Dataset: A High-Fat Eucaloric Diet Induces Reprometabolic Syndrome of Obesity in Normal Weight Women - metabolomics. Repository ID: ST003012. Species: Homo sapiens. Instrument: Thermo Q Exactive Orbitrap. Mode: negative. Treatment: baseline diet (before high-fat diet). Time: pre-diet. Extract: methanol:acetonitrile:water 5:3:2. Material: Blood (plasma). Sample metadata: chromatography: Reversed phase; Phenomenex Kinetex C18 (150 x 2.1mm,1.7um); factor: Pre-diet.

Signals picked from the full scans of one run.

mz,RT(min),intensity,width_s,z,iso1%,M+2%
142.050,1.88,9.9e4,8,-,-,-
303.101,1.88,9.0e4,4,-,-,-
369.045,1.88,8.3e4,3,-,-,-
304.071,1.88,8.3e4,4,-,-,-
127.075,1.88,6.4e4,20,-,-,-
552.331,1.88,6.3e4,7,-,-,-
303.073,1.88,6.1e4,5,-,-,-
297.065,1.89,2.5e5,4,-,-,-
194.988,1.89,2.1e5,6,-,-,-
182.988,1.89,1.8e5,4,-,-,-
116.923,1.89,1.6e5,14,-,-,-
619.289,1.89,1.3e5,1,-,-,-
135.044,1.89,1.2e5,4,-,-,-
780.417,1.89,1.2e5,3,1,52,-
595.495,1.89,1.1e5,8,-,-,-
127.039,1.89,9.5e4,20,-,-,-
113.060,1.89,8.7e4,16,-,-,-
113.023,1.89,8.6e4,21,-,-,-
223.046,1.89,7.8e4,4,-,-,-
116.933,1.89,7.8e4,13,-,-,-
397.077,1.89,7.3e4,3,-,-,-
409.237,1.89,6.8e4,6,-,-,-
268.072,1.89,6.1e4,3,-,-,-
584.358,1.89,6.1e4,6,-,-,-
137.023,1.89,5.9e4,8,-,-,-
734.413,1.89,5.3e4,2,-,-,-
248.080,1.89,3.5e5,3,2,36,-
551.254,1.89,2.3e5,2,-,-,-
116.079,1.89,5.0e4,2,-,-,-
279.164,1.90,3.6e5,3,-,-,-
134.024,1.90,3.4e5,3,-,-,-
243.160,1.90,2.5e5,4,-,-,-
211.046,1.90,2.2e5,2,-,-,-
116.931,1.90,1.2e5,9,-,-,-
241.039,1.90,8.9e4,3,-,-,-
379.157,1.90,7.3e4,2,-,-,-
567.351,1.90,7.1e4,5,-,-,-
624.315,1.90,5.7e4,5,-,-,-
291.200,1.90,3.4e5,3,1,21,-
166.040,1.90,1.4e5,2,-,-,-
156.998,1.90,7.8e4,12,-,-,-
116.961,1.90,5.2e4,3,-,-,-
149.009,1.90,5.0e4,1,-,-,-
421.188,1.91,3.5e5,2,1,27,-
99.924,1.91,1.7e5,14,-,-,-
375.182,1.91,1.0e5,2,-,-,-
183.012,1.91,6.1e4,6,-,-,-
184.949,1.91,5.3e4,7,-,-,-
99.044,1.91,4.2e4,2,-,-,-
141.985,1.91,4.1e4,4,-,-,-
353.201,1.92,3.7e5,2,-,-,-
526.315,1.92,2.6e5,5,-,-,-
166.061,1.92,5.8e4,2,-,-,-
223.028,1.92,1.2e5,3,-,-,-
221.131,1.92,7.8e4,7,-,-,-
156.004,1.92,5.0e4,2,-,-,-
101.932,1.92,4.5e4,4,-,-,-
172.040,1.93,3.1e5,3,-,-,-
138.019,1.93,2.7e5,5,-,-,-
397.227,1.93,1.9e5,2,-,-,-
144.922,1.93,1.7e5,11,-,-,-
512.300,1.93,1.7e5,5,1,32,-
299.260,1.93,9.8e4,9,-,-,-
441.253,1.93,9.5e4,1,-,-,-
305.161,1.93,7.6e4,5,-,-,-
131.070,1.93,5.5e4,13,-,-,-
208.119,1.93,5.4e4,5,-,-,-
100.984,1.93,5.0e4,6,-,-,-
114.055,1.93,3.6e4,3,-,-,-
568.363,1.93,3.8e5,14,1,32,-
556.326,1.93,3.5e5,6,1,34,-
165.091,1.93,3.5e5,5,-,-,-
452.279,1.93,3.0e5,5,-,-,-
786.530,1.93,3.0e5,8,1,44,-
253.094,1.93,2.2e5,5,-,-,-
305.216,1.93,1.8e5,2,-,-,-
271.229,1.93,1.8e5,9,-,-,-
834.530,1.93,1.7e5,8,1,51,-
583.382,1.93,1.5e5,13,-,-,-
323.190,1.93,1.2e5,2,-,-,-
297.244,1.93,1.1e5,9,-,-,-
229.181,1.93,1.0e5,3,-,-,-
136.039,1.93,9.0e4,3,-,-,-
612.262,1.93,8.1e4,8,-,-,-
449.256,1.93,7.2e4,4,-,-,-
527.319,1.93,7.1e4,6,-,-,-
393.172,1.93,6.1e4,1,-,-,-
857.519,1.93,5.4e4,4,-,-,-
589.335,1.93,5.3e4,4,-,-,-
163.079,1.93,5.0e4,3,-,-,-
744.556,1.93,4.1e4,2,-,-,-
181.009,1.93,3.7e4,3,-,-,-
810.530,1.94,1.2e5,8,1,58,-
115.919,1.94,1.1e5,15,-,-,-
305.033,1.94,7.4e4,4,-,-,-
792.540,1.94,5.8e4,4,-,-,-
190.050,1.94,4.7e4,2,-,-,-
329.197,1.94,4.6e4,3,-,-,-
313.115,1.94,2.8e5,5,-,-,-
778.560,1.94,2.4e5,22,-,-,-
